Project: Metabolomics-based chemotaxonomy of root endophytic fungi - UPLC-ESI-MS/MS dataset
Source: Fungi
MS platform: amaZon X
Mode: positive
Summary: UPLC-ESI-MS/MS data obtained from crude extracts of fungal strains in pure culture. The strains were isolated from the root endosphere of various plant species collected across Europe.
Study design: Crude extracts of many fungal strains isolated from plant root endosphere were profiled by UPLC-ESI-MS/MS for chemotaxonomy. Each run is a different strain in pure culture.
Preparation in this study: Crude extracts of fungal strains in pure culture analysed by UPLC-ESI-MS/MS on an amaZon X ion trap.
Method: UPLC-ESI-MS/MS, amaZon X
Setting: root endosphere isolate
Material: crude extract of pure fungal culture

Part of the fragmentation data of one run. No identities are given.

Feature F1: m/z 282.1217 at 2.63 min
247.1927 100
265.1704 73
263.1973 45
135.0594 32
163.1231 25
121.1163 20
181.1481 17
245.1139 17
109.0862 17
246.1472 16
111.1458 16
170.0446 13
146.9336 12
124.9948 12
164.1467 11
226.0219 11
264.1171 10
191.0426 10
206.0219 10
151.0884 10
112.1086 10
195.0884 9

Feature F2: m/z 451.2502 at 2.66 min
301.0026 100
168.9605 73
363.1573 43
176.9748 35
435.3376 35
433.2608 31
285.3013 30
345.0647 30
313.2165 24
427.2405 24
133.0769 22
407.2917 21
434.0553 20
257.0422 19
403.8918 19
170.1049 18
431.9382 17
351.0212 17
408.1161 17
319.0844 16
405.2745 16
324.7405 16

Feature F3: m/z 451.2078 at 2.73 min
177.0667 100
301.0113 96
213.0031 73
168.9596 63
407.1359 63
257.0171 57
417.1906 38
434.0197 36
175.1067 34
391.8656 34
389.0727 33
345.1083 30
341.2988 26
447.0217 24
406.1071 24
363.0127 23
239.1022 23
338.2093 21
133.0844 21
389.9821 21
124.9844 20
178.0420 19

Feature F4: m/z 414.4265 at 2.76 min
352.0712 100
296.0468 93
228.0591 90
397.1120 81
220.0942 79
245.1117 79
264.2295 63
191.1424 58
398.1179 56
391.4777 56
336.8970 54
281.9284 52
301.1177 51
357.7126 51
395.3000 49
297.1781 46
397.3852 43
338.0706 42
367.1156 42
412.1469 40
176.0824 40
411.4607 37

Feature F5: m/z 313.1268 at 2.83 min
237.1691 100
117.0531 86
124.9934 77
295.0251 76
239.1336 73
109.1396 73
149.1283 71
277.2111 65
195.0533 59
135.1586 57
181.1918 55
214.0661 53
101.0841 48
173.0840 48
103.0532 46
159.0844 43
183.0220 43
266.1468 40
180.2082 33
278.1162 33
177.0911 33
284.0305 32

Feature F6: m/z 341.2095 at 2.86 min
109.1063 100
227.0220 85
135.0568 79
264.9605 66
284.0412 64
282.2831 60
207.0532 52
336.9292 52
324.1104 45
299.0000 38
137.0842 37
152.0219 33
318.2405 32
123.0921 31
272.1781 28
253.9591 27
322.1803 23
199.1151 23
102.0526 22
195.9594 21
285.1814 21
193.1781 20

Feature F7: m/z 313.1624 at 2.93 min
257.2159 100
295.1232 96
136.9826 79
284.0214 74
238.0219 66
238.9655 63
228.1429 62
109.0831 53
277.2582 49
172.9280 45
294.2368 45
113.9906 39
293.0854 38
296.9905 37
287.9279 37
181.0533 36
191.1782 32
295.2718 31
116.9593 31
103.0518 31
253.2386 29
186.8037 28

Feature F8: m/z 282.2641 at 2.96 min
247.1712 100
265.2299 77
263.2347 22
109.1322 19
245.1448 16
234.1391 16
163.1531 15
248.1905 13
264.1254 12
266.1571 11
137.1131 11
195.0309 9
184.1142 9
175.1467 8
221.2399 8
112.9531 7
223.1935 7
176.0529 7
154.0220 7
262.0422 6
222.9831 6
165.1255 6

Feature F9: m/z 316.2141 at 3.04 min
102.1227 100
123.1173 28
299.2010 14
184.1036 13
115.0787 11
295.9570 11
298.0211 7
103.1130 7
269.2195 6
254.9894 5
298.9083 5
259.0179 4
297.0216 4
124.0824 4
257.2020 4
260.9603 4
292.9594 4
170.1781 3
282.2168 3
279.2840 3
300.8342 3
109.0843 3

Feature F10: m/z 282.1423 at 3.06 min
247.1926 100
265.1765 48
149.0649 28
135.0843 16
263.0341 14
151.1024 12
111.0231 9
266.2571 9
109.1334 9
150.1963 9
219.0081 8
245.0248 8
264.1333 8
177.1690 8
240.2718 8
226.1030 7
209.0404 7
121.1424 7
192.1785 6
197.8356 6
139.1449 6
191.1012 6

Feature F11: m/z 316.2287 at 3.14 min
102.1355 100
123.0951 32
297.1019 22
299.2170 21
245.0849 15
298.1851 13
103.1400 9
137.0687 9
297.2793 9
294.0775 8
295.8864 8
298.7924 8
254.9009 7
226.1154 7
128.0636 7
314.0359 7
151.0217 6
234.9116 6
257.1297 5
252.8657 5
271.0239 5
269.9907 5

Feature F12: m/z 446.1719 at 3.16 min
428.0381 100
316.9580 73
416.9599 71
428.1846 67
244.0915 63
430.9629 60
401.3968 55
318.9036 55
415.8711 52
423.4592 51
429.2428 49
431.9613 46
385.1429 46
428.8795 45
314.0531 45
372.3553 43
427.0783 41
370.8975 41
410.1444 39
387.9979 38
425.2097 38
406.3316 36

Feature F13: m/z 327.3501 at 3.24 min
133.0351 100
177.0625 31
221.0669 17
283.1252 16
239.0769 16
134.0668 6
309.1584 3
194.9789 3
178.0256 2
308.9262 2
131.0107 2
310.1245 2
176.1612 1
222.1097 1
240.1190 1
281.9295 1

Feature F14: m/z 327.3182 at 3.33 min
133.0273 100
176.9842 48
221.0605 15
309.2637 14
282.9557 12
239.1353 11
308.0265 8
282.3030 7
267.0857 7
190.9903 7
267.8655 7
134.0944 6
144.9593 6
249.9590 6
155.1156 6
207.1470 5
209.9907 5
227.1781 5
283.2180 5
311.1207 5
319.1158 4
325.3035 4

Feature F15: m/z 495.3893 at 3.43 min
301.0672 100
345.0535 65
389.0605 50
256.9938 50
177.0504 44
168.9752 41
478.1247 39
437.0905 38
212.9646 38
407.0776 33
319.1293 32
477.1040 30
451.0678 29
363.2373 28
221.0522 22
160.9364 19
312.3311 19
459.9622 19
433.0989 19
449.1157 18
478.5542 18
422.3344 18

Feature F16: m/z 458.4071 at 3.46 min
264.0497 100
308.1712 65
443.1499 57
440.0918 52
338.1492 45
355.9769 41
220.0910 39
276.1780 32
442.2416 32
438.9687 32
266.2049 28
158.0531 27
396.2556 26
310.1307 25
432.2729 25
451.9519 25
377.1360 25
352.2024 24
227.1107 22
440.2861 22
418.1809 21
383.3542 21

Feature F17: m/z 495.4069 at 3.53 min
387.4593 100
478.8918 96
478.2359 86
300.9851 81
493.1790 70
407.0181 68
476.3540 66
478.0230 62
476.8660 60
477.1834 56
450.1801 51
468.1825 48
451.4595 47
476.0398 45
473.5218 43
233.9592 42
169.0218 42
376.0843 39
462.3497 38
451.8664 37
472.7158 37
405.4698 36

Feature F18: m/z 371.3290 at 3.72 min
133.0192 100
177.0672 76
327.1709 29
283.0911 28
353.0593 14
220.9691 13
202.1859 11
134.1326 10
355.1315 6
347.0529 6
195.0386 6
354.0564 6
265.8663 5
256.0715 5
324.9595 5
264.1474 5
310.0220 4
175.0599 4
178.0633 4
238.9670 4
221.1425 4
264.8701 3

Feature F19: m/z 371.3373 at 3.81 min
177.0184 100
202.1796 72
353.1204 66
227.1280 59
220.9160 52
133.1402 51
283.0670 45
166.8998 43
368.8317 41
208.0849 34
175.0872 33
349.2081 32
351.7592 31
147.0366 30
241.0498 29
352.0845 27
239.0390 25
284.1553 24
208.9965 23
269.9999 23
355.0385 22
349.8257 22

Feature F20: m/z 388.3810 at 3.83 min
371.1659 100
372.1711 23
370.1772 10
177.0917 2
349.2890 2
346.8282 2
351.0221 2
257.0844 2
364.4137 2
162.8484 1
290.0450 1
241.0760 1
308.9946 1
225.0216 1
279.9593 1
352.2025 1
228.0531 1
345.0274 1
313.9907 1
292.0601 1
310.1780 1
282.1154 1

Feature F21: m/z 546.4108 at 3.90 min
308.1497 100
352.1648 98
396.2144 55
264.1150 46
527.0058 37
284.9676 35
508.9867 32
220.0574 30
528.8848 28
484.2161 23
397.1391 22
510.9594 20
527.9150 17
353.0859 12
441.2784 10
319.0539 10
309.2813 9
440.2733 9
469.3977 8
314.1654 8
435.2552 8
320.0844 7

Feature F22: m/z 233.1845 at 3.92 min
214.0482 100
173.1201 42
171.9781 42
174.0219 37
163.0518 27
133.0975 25
121.0460 20
191.0391 20
196.1416 17
147.0529 16
162.1154 13
188.9796 10
178.9592 8
122.9570 8
149.0522 6
187.1141 3

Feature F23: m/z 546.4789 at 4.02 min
285.0012 100
527.0026 91
528.1078 76
529.0623 72
530.1363 57
396.1797 50
502.9598 49
352.1423 47
338.2050 45
512.1085 44
334.9377 43
277.0075 37
220.2004 31
500.0870 28
388.1270 26
508.9464 26
501.2034 25
396.9906 25
264.1375 23
528.4943 22
510.6795 21
417.0485 20

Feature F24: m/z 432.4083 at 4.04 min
415.1851 100
416.1727 21
403.0978 13
404.1308 3
327.1938 2
371.1415 2
133.0622 1
339.0063 1
414.6781 1
397.2228 1
177.0913 1

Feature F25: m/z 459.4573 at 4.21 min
177.0327 100
415.1996 72
371.2004 71
221.0441 68
133.1126 40
440.0579 26
267.0870 23
442.2548 22
338.0771 21
264.8347 20
372.1596 19
265.1167 18
220.8072 17
410.8969 17
260.1780 13
441.1963 13
450.3032 13
327.1525 12
202.0797 12
240.0533 12
308.9717 11
147.0890 10

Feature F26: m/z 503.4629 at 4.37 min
177.0586 100
221.0948 56
175.0298 44
283.1055 42
415.1337 41
486.2285 35
353.0778 32
485.1155 31
397.1388 27
274.9156 27
484.2050 23
371.2746 19
459.0881 18
265.1409 18
222.1779 18
270.1154 18
441.1157 17
392.8969 16
223.2137 15
460.1678 14
437.0219 13
469.2120 13

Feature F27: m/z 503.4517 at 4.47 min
485.1531 100
177.1059 79
304.9734 41
485.9594 41
484.1376 38
459.1906 35
444.0645 30
353.0507 26
487.2041 25
487.0145 22
494.0224 21
267.0377 21
486.1589 20
371.1228 20
339.0853 19
441.1035 18
474.9294 17
426.0241 16
457.2105 16
472.0518 16
307.9280 16
283.0894 14

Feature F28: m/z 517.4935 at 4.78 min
147.0839 100
473.1820 78
176.9402 63
235.1104 40
177.0997 36
429.1459 35
309.1443 34
341.0256 33
352.9953 31
220.9922 31
239.7410 29
190.9105 28
500.0735 26
499.1534 23
501.1500 21
412.0981 21
265.0323 20
312.2095 20
386.0536 19
421.9300 19
385.2011 18
381.8044 17

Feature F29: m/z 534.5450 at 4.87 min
517.2488 100
518.1825 36
515.0295 11
515.9336 9
487.1959 6
283.1111 6
516.2681 5
177.0771 4
502.1577 4
481.2074 4
477.0313 4
512.0219 4
429.2349 4
396.9928 4
433.1970 3
309.0562 3
487.6913 3
488.9094 3
498.9689 3
262.9818 3
341.0555 3
473.1785 3

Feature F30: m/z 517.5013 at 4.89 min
447.1966 100
500.1055 71
500.9634 68
498.1165 67
460.0040 58
429.1749 51
499.0920 49
473.1096 40
499.2785 37
474.1246 36
385.2322 31
421.9913 27
461.0088 27
265.1159 26
309.0136 23
485.1719 22
419.2893 21
357.1308 19
489.4917 19
407.9699 19
364.1526 19
457.9487 18
